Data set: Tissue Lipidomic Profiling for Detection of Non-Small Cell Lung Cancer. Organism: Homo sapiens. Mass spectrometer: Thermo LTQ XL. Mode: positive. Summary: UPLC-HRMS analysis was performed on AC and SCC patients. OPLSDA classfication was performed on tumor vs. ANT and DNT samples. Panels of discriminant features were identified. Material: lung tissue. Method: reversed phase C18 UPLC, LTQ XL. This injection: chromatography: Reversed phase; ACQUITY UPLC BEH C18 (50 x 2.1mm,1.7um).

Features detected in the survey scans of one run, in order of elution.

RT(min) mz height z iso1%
16.61 1472.967 2.1e4 - -
16.61 754.694 7.5e3 1 58
16.61 941.701 5.8e3 1 66
16.61 1466.952 4.7e3 1 101
16.63 1440.996 4.9e4 1 95
16.63 273.506 6.0e3 - -
16.65 1024.835 3.6e4 1 72
16.65 780.709 2.2e4 1 56
16.65 105.424 2.0e4 - -
16.65 1449.982 1.6e4 - -
16.65 105.536 1.1e4 - -
16.65 1050.851 6.3e3 1 86
16.65 1134.894 4.9e3 1 74
16.65 1497.981 4.7e3 1 81
16.67 142.042 3.3e4 - -
16.67 141.931 2.8e4 - -
16.67 806.725 2.7e4 1 62
16.67 858.757 2.5e4 1 49
16.67 141.820 2.2e4 - -
16.67 142.153 2.0e4 - -
16.67 884.773 1.9e4 1 60
16.67 1143.371 1.7e4 1 77
16.67 1142.370 1.4e4 - -
16.67 832.741 1.3e4 - -
16.67 953.758 1.1e4 1 56
16.67 1318.382 7.3e3 1 85
16.68 1317.383 5.3e3 - -
16.70 102.534 5.0e4 - -
16.70 1450.990 1.5e4 - -
16.70 197.249 1.0e4 - -
16.70 943.717 9.1e3 1 71
16.70 720.555 6.8e3 - -
16.72 163.228 3.4e4 - -
16.72 1443.006 3.1e4 1 67
16.72 102.645 3.0e4 - -
16.72 927.743 2.4e4 1 53
16.72 1473.976 1.3e4 1 49
16.72 951.815 1.0e4 1 20
16.72 833.745 8.2e3 1 28
16.72 977.829 6.9e3 - -
16.72 1417.998 5.7e3 - -
16.72 964.835 4.9e3 - -
16.72 926.803 4.7e3 - -
16.72 969.732 4.7e3 - -
16.73 163.339 1.1e4 - -
16.73 1361.192 9.5e3 1 78
16.77 1000.835 4.9e4 1 72
16.77 664.605 4.0e4 1 35
16.77 1311.175 2.5e4 1 86
16.77 1468.079 5.9e3 1 70
16.78 768.710 2.1e4 1 44
16.80 102.091 4.4e4 - -
16.80 311.014 1.6e4 - -
16.80 851.712 1.5e4 1 56
16.80 197.246 1.1e4 - -
16.80 940.835 9.5e3 1 85
16.80 913.799 8.5e3 - -
16.80 825.696 7.2e3 1 48
16.80 899.856 5.5e3 - -
16.80 873.697 5.1e3 - -
16.80 873.709 5.0e3 - -
16.80 1075.915 4.6e3 1 89
16.82 100.090 3.2e4 - -
16.82 1026.851 2.8e4 1 63
16.82 893.702 2.6e4 1 59
16.82 919.717 2.4e4 1 61
16.82 916.797 6.4e3 1 56
16.82 942.814 5.3e3 - -
16.83 1337.191 3.4e4 1 82
16.83 914.818 1.2e4 1 77
16.83 1419.009 1.2e4 1 92
16.83 199.107 7.1e3 - -
16.83 1049.899 7.1e3 1 50
16.83 902.798 7.0e3 - -
16.83 943.816 5.1e3 - -
16.83 429.254 4.9e3 - -
16.85 1451.989 1.0e4 1 77
16.85 1216.388 9.2e3 1 118
16.85 910.787 6.2e3 1 77
16.87 150.267 2.1e4 - -
16.87 150.045 9.5e3 - -
16.89 150.156 1.9e4 - -
16.89 1389.222 1.3e4 1 96
16.89 150.378 1.1e4 - -
16.89 1052.865 1.0e4 1 58
16.89 197.251 9.7e3 - -
16.89 1392.403 6.4e3 1 127
16.90 369.353 4.7e4 - -
16.90 1368.161 1.7e4 1 103
16.90 151.582 1.1e4 - -
16.90 151.470 9.6e3 - -
16.92 782.725 1.9e4 1 46
16.92 163.228 1.4e4 - -
16.92 953.827 5.4e3 - -
16.97 808.742 5.6e4 1 36
16.97 860.773 4.1e4 1 51
16.97 886.789 3.8e4 1 64
16.97 1497.051 3.5e4 1 56
16.97 929.759 2.3e4 1 69
16.97 1445.024 1.8e4 1 64
16.97 105.648 1.6e4 - -
16.97 955.774 1.0e4 1 70
16.97 105.760 7.9e3 - -
16.97 945.733 6.6e3 1 59
16.97 742.651 6.4e3 1 54
16.99 103.112 5.3e4 - -
16.99 834.758 5.0e4 1 55
16.99 102.758 3.9e4 - -
16.99 102.869 2.3e4 - -
16.99 1002.851 2.1e4 1 56
16.99 912.803 7.6e3 1 50
17.01 197.242 5.4e3 - -
17.01 1313.193 5.0e3 1 69
17.03 1339.207 2.3e4 1 99
17.03 1028.867 6.5e3 1 90
17.05 158.491 1.3e4 - -
17.05 1292.408 9.2e3 1 67
17.05 880.774 5.7e3 - -
17.06 1290.407 6.8e3 1 101
17.06 1298.180 5.6e3 1 123
17.08 1263.175 1.4e4 1 74
17.08 1316.161 4.9e3 - -
17.10 1320.162 5.3e4 1 90
17.10 146.360 3.0e4 - -
17.10 1473.050 2.7e4 1 53
17.10 386.379 2.6e4 1 26
17.10 895.717 1.9e4 1 60
17.10 1017.938 8.8e3 1 81
17.10 199.107 8.6e3 - -
17.10 273.506 7.9e3 - -
17.10 386.355 7.0e3 - -
17.10 429.246 5.4e3 - -
17.10 941.830 5.4e3 - -
17.10 671.575 4.8e3 - -
17.11 853.728 3.9e4 1 55
17.11 1447.041 1.8e4 1 82
17.11 149.027 1.4e4 - -
17.11 921.733 1.2e4 1 51
17.11 1499.063 1.0e4 - -
17.11 916.836 8.0e3 1 56
17.11 915.814 7.8e3 - -
17.11 827.712 6.9e3 1 57
17.11 1077.931 6.8e3 1 73
17.11 942.851 4.8e3 1 81
17.13 100.314 1.8e4 - -
17.13 149.139 1.7e4 - -
17.13 197.249 1.1e4 - -
17.13 929.840 1.0e4 1 33
17.13 901.840 7.9e3 1 46
17.13 1421.024 6.1e3 - -
17.14 1346.176 1.8e4 1 87
17.14 900.838 1.3e4 1 45
17.14 283.754 1.3e4 - -
17.14 900.771 1.0e4 1 65
17.14 1051.916 7.7e3 1 77
17.14 874.717 5.0e3 - -
17.16 986.927 5.1e3 - -
17.18 1393.254 2.5e4 1 109
17.18 102.982 2.1e4 - -
17.18 103.093 1.2e4 - -
17.18 1372.194 7.4e3 1 111
17.18 869.702 7.0e3 - -
17.18 1422.030 5.7e3 - -
17.21 1419.270 7.6e3 1 108
17.21 1364.429 4.9e3 - -
17.23 1365.428 7.0e3 1 124
17.23 166.716 6.3e3 - -
17.23 1030.882 4.6e3 1 59
17.25 810.757 4.3e4 1 41
17.25 888.804 3.7e4 1 52
17.25 744.667 3.4e4 1 41
17.25 978.851 2.9e4 1 61
17.25 1004.866 9.0e3 1 72
17.25 957.788 6.6e3 1 78
17.25 105.872 4.9e3 - -
17.27 914.819 7.2e3 1 85
17.27 908.808 5.8e3 1 76
17.29 931.774 1.3e4 1 70
17.31 882.791 7.8e3 1 54
17.31 324.218 4.9e3 - -
17.34 910.823 4.7e3 1 75
17.36 100.315 5.1e4 - -
17.36 907.774 3.6e4 1 63
17.36 897.733 1.2e4 1 47
17.36 918.849 8.4e3 1 57
17.36 931.854 7.9e3 1 24
17.36 1475.067 7.5e3 - -
17.36 923.747 7.4e3 1 71
17.36 871.718 7.2e3 1 37
17.36 944.869 5.2e3 1 77
17.38 100.427 3.2e4 - -
17.38 855.744 2.7e4 1 55
17.38 1079.948 6.7e3 - -
17.38 100.538 5.8e3 - -
17.40 902.782 4.9e3 1 66
17.40 902.855 4.8e3 - -
17.42 829.727 1.2e4 1 41
17.42 933.790 5.3e3 1 59
17.43 146.585 3.0e4 - -
17.43 146.696 2.9e4 - -
